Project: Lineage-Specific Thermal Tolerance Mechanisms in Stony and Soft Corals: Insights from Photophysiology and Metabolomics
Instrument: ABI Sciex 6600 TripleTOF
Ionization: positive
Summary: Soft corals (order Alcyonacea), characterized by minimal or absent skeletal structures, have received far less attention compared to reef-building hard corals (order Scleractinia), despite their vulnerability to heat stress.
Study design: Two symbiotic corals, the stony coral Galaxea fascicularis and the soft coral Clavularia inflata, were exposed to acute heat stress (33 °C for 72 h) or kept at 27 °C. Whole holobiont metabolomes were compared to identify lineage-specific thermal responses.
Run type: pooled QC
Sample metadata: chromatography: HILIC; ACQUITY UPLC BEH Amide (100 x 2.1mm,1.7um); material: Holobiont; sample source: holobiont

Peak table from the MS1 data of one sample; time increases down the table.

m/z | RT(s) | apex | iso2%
776.228 | 20 | 4.1e6 | -
780.222 | 20 | 2.0e6 | -
800.318 | 21 | 3.9e6 | -
943.357 | 21 | 1.1e7 | -
957.373 | 21 | 6.6e6 | -
630.241 | 21 | 5.4e6 | -
899.331 | 21 | 5.2e6 | -
913.346 | 21 | 4.4e6 | -
782.287 | 21 | 2.8e6 | -
237.087 | 21 | 2.8e6 | -
448.183 | 22 | 1.4e7 | -
832.326 | 22 | 1.4e7 | -
636.253 | 22 | 1.0e7 | -
836.320 | 22 | 9.7e6 | -
760.268 | 22 | 8.6e6 | -
694.265 | 22 | 7.8e6 | -
464.166 | 22 | 7.8e6 | -
707.282 | 22 | 6.4e6 | -
729.262 | 22 | 6.2e6 | -
711.272 | 22 | 5.9e6 | -
747.286 | 22 | 5.2e6 | -
947.352 | 22 | 5.2e6 | -
548.235 | 22 | 5.0e6 | -
1044.367 | 22 | 4.8e6 | -
523.204 | 22 | 4.8e6 | -
1058.384 | 22 | 4.4e6 | -
534.219 | 22 | 4.0e6 | -
342.118 | 22 | 3.9e6 | -
702.262 | 22 | 3.6e6 | -
761.301 | 22 | 3.5e6 | -
505.192 | 22 | 3.2e6 | -
573.231 | 22 | 3.1e6 | -
518.225 | 22 | 2.8e6 | -
930.334 | 22 | 2.7e6 | -
488.165 | 22 | 2.6e6 | -
783.381 | 22 | 2.2e6 | -
813.293 | 22 | 2.1e6 | -
885.315 | 22 | 1.7e6 | -
569.229 | 22 | 1.5e6 | -
697.257 | 23 | 1.4e7 | -
